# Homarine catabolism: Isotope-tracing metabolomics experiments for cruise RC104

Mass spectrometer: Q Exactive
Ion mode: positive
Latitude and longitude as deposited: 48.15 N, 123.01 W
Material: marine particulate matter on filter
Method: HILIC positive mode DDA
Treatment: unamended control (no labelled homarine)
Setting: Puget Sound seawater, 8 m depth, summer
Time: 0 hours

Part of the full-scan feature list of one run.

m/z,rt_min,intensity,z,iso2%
317.0776,15.87,7.6e3,-,-
359.1382,15.89,1.0e4,-,-
157.1335,15.89,8.8e3,-,-
409.9838,15.89,7.5e3,-,-
240.9854,15.92,8.7e3,-,-
415.9812,15.92,7.6e3,-,-
98.9887,15.92,7.6e3,-,-
198.0091,15.94,3.8e4,-,-
197.1283,15.94,7.4e3,-,-
140.0817,15.94,7.2e3,-,-
497.9182,15.96,1.0e4,-,-
117.1024,15.96,9.3e3,-,-
96.0448,15.98,7.2e3,-,-
123.0655,16.01,1.0e4,-,-
201.0011,16.01,1.0e4,-,-
253.9521,16.01,9.3e3,-,-
470.9378,16.01,7.4e3,-,-
88.0887,16.01,7.2e3,-,-
222.0239,16.03,1.2e4,-,-
123.0151,16.03,9.8e3,-,-
243.2065,16.03,8.8e3,-,-
140.0167,16.03,8.0e3,-,-
132.9659,16.06,1.2e4,-,-
283.9539,16.06,8.8e3,-,-
286.9853,16.06,7.9e3,-,-
324.2165,16.06,7.2e3,-,-
89.0602,16.08,1.2e4,-,-
226.1801,16.08,8.9e3,-,-
158.1539,16.08,8.8e3,-,-
437.9963,16.10,2.6e4,-,-
300.9653,16.10,9.4e3,-,-
280.0018,16.10,8.8e3,-,-
416.9776,16.10,8.6e3,-,-
295.9777,16.10,8.5e3,-,-
241.9821,16.10,7.4e3,-,-
294.9786,16.10,6.9e3,-,-
156.9825,16.13,2.1e4,-,-
121.9732,16.13,9.1e3,-,-
142.0037,16.13,8.6e3,-,-
241.9986,16.13,7.5e3,-,-
165.1466,16.13,7.1e3,-,-
346.9496,16.15,2.0e4,-,-
229.9497,16.15,1.4e4,-,-
145.0276,16.15,7.1e3,-,-
83.0393,16.18,1.0e4,-,-
123.0659,16.18,8.2e3,-,-
136.9708,16.18,7.7e3,-,-
147.0077,16.18,7.2e3,-,-
289.9581,16.18,7.0e3,-,-
88.0887,16.22,7.7e3,-,-
669.8650,16.22,7.5e3,-,-
142.0480,16.25,1.5e4,-,-
343.2951,16.25,1.0e4,-,-
186.1852,16.25,9.6e3,-,-
426.9480,16.25,7.8e3,-,-
259.0081,16.25,7.8e3,-,-
138.9687,16.25,7.7e3,-,-
100.0509,16.25,7.0e3,-,-
222.9523,16.27,9.2e3,-,-
198.0091,16.29,3.9e4,-,-
247.9602,16.29,2.6e4,-,-
122.6881,16.29,1.5e4,-,-
503.9108,16.29,9.2e3,-,-
384.4025,16.29,8.9e3,-,-
196.9752,16.29,8.7e3,-,-
74.5312,16.29,8.1e3,-,-
164.6118,16.29,6.8e3,-,-
156.9825,16.31,2.3e4,-,-
304.9926,16.31,9.0e3,-,-
203.0065,16.31,9.0e3,-,-
280.9986,16.31,8.2e3,-,-
73.0784,16.31,6.7e3,-,-
330.9750,16.34,7.7e3,-,-
104.0372,16.34,7.5e3,-,-
142.1226,16.34,6.7e3,-,-
88.0885,16.34,6.7e3,-,-
240.9854,16.36,9.2e3,-,-
166.0734,16.39,1.4e4,-,-
439.9938,16.39,1.1e4,-,-
418.9515,16.39,9.9e3,-,-
470.9379,16.39,7.4e3,-,-
73.0654,16.39,7.4e3,-,-
362.9270,16.39,7.3e3,-,-
434.9292,16.41,1.0e4,-,-
168.0253,16.41,7.6e3,-,-
170.0963,16.41,7.5e3,-,-
138.0913,16.41,6.9e3,-,-
352.2590,16.44,1.1e4,-,-
269.9738,16.44,9.0e3,-,-
109.1015,16.44,8.0e3,-,-
104.1073,16.44,8.0e3,-,-
243.2065,16.44,6.9e3,-,-
142.0479,16.46,1.4e4,-,-
97.0400,16.46,1.0e4,-,-
88.1126,16.46,8.2e3,-,-
118.1227,16.46,8.0e3,-,-
642.8869,16.46,7.8e3,-,-
221.0232,16.48,4.0e4,-,-
197.9719,16.48,9.0e3,-,-
198.0091,16.51,3.4e4,-,-
